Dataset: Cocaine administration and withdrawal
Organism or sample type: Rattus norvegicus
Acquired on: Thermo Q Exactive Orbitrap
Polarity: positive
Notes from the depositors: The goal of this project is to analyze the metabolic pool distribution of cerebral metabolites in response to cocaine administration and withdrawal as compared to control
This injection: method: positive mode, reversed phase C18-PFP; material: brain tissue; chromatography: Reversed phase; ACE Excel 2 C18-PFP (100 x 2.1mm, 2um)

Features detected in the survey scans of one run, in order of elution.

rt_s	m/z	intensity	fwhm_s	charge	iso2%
236	855.5	2.9e4	4	-	-
236	317.2	6.1e4	2	-	-
236	992.8	4.1e4	4	-	-
236	526.4	3.9e4	3	-	-
237	203.1	7.3e4	3	-	-
237	305.1	4.6e4	3	-	-
237	516.3	4.6e4	2	-	-
237	535.8	4.2e4	2	-	-
237	525.5	3.5e4	3	-	-
237	856.5	2.9e4	6	-	-
237	524.9	5.7e4	4	-	-
237	831.3	4.3e4	3	1	-
237	225.1	4.3e4	3	-	-
237	841.6	4.2e4	2	-	-
237	978.2	3.9e4	2	-	-
238	95.2	9.3e4	5	-	-
238	830.7	8.6e4	3	-	-
238	483.8	3.3e4	4	-	-
238	160.2	3.3e4	58	-	-
238	970.1	3.1e4	5	-	-
238	103.2	4.5e4	87	-	-
238	242.1	4.4e4	3	-	-
238	241.3	2.8e4	3	-	-
238	548.3	5.9e4	2	-	-
238	913.0	2.9e4	6	-	-
239	546.9	7.6e4	2	-	-
239	538.4	5.0e4	3	1	-
239	925.8	3.0e4	5	-	-
239	549.0	2.9e4	3	-	-
239	298.2	7.6e4	2	-	-
239	299.2	5.4e4	2	-	-
240	315.1	3.5e4	3	-	-
240	781.9	2.9e4	4	-	-
240	773.8	8.9e4	3	-	-
240	775.5	7.8e4	2	1	-
240	785.9	6.1e4	2	1	-
240	789.2	4.7e4	2	1	-
240	812.3	4.1e4	5	-	-
240	964.7	3.6e4	3	-	-
241	774.0	9.6e4	3	-	-
241	813.0	4.6e4	3	-	-
241	933.7	4.5e4	3	1	-
241	789.7	3.9e4	3	-	-
241	973.5	3.3e4	2	-	-
241	931.4	3.2e4	2	1	-
241	878.4	3.1e4	3	-	-
241	936.5	3.0e4	4	1	-
241	568.9	8.1e4	2	-	-
241	877.9	5.3e4	3	-	-
241	560.4	4.9e4	2	1	-
241	391.1	4.3e4	2	-	-
241	570.4	3.6e4	3	1	-
241	783.0	3.2e4	3	1	-
241	334.2	3.2e4	2	-	-
241	805.0	2.9e4	3	-	-
241	914.0	2.9e4	4	-	-
241	951.9	4.1e4	3	-	-
241	340.4	3.6e4	6	-	-
242	957.4	3.9e4	3	1	-
242	268.3	3.0e4	6	-	-
242	917.3	5.1e4	3	1	-
242	963.9	3.3e4	4	-	-
242	988.8	3.0e4	5	-	-
242	950.7	3.0e4	5	-	-
243	934.5	7.1e4	2	-	-
243	940.0	5.2e4	3	1	-
243	928.7	4.6e4	4	1	-
243	363.1	3.2e4	3	-	-
243	405.7	7.1e4	3	-	-
243	590.8	5.6e4	3	1	-
243	407.2	4.4e4	3	-	-
243	601.9	4.0e4	2	-	-
243	362.2	3.0e4	2	-	-
243	946.0	3.0e4	5	-	-
243	907.2	2.9e4	4	-	-
244	129.2	8.1e4	3	-	-
244	161.1	7.8e4	5	-	-
244	948.6	5.7e4	4	1	-
244	983.1	4.6e4	6	1	-
244	972.6	4.3e4	4	-	-
244	940.6	3.9e4	2	-	-
244	301.3	3.1e4	4	-	-
244	999.6	2.9e4	2	-	-
244	389.2	2.8e4	3	-	-
244	97.9	6.9e4	82	-	-
244	300.3	4.4e4	4	-	-
244	206.9	4.4e4	24	-	-
244	155.1	4.3e4	52	-	-
244	86.6	3.6e4	3	-	-
244	983.5	5.6e4	3	-	-
244	997.8	2.9e4	6	-	-
244	916.1	2.9e4	3	-	-
245	420.4	1.0e5	2	-	-
245	991.8	5.3e4	5	-	-
245	994.6	4.0e4	6	1	-
245	302.2	3.9e4	3	-	-
245	422.1	3.6e4	3	-	-
245	255.0	2.8e4	8	-	-
245	186.9	9.0e4	49	-	-
245	622.0	6.2e4	2	-	-
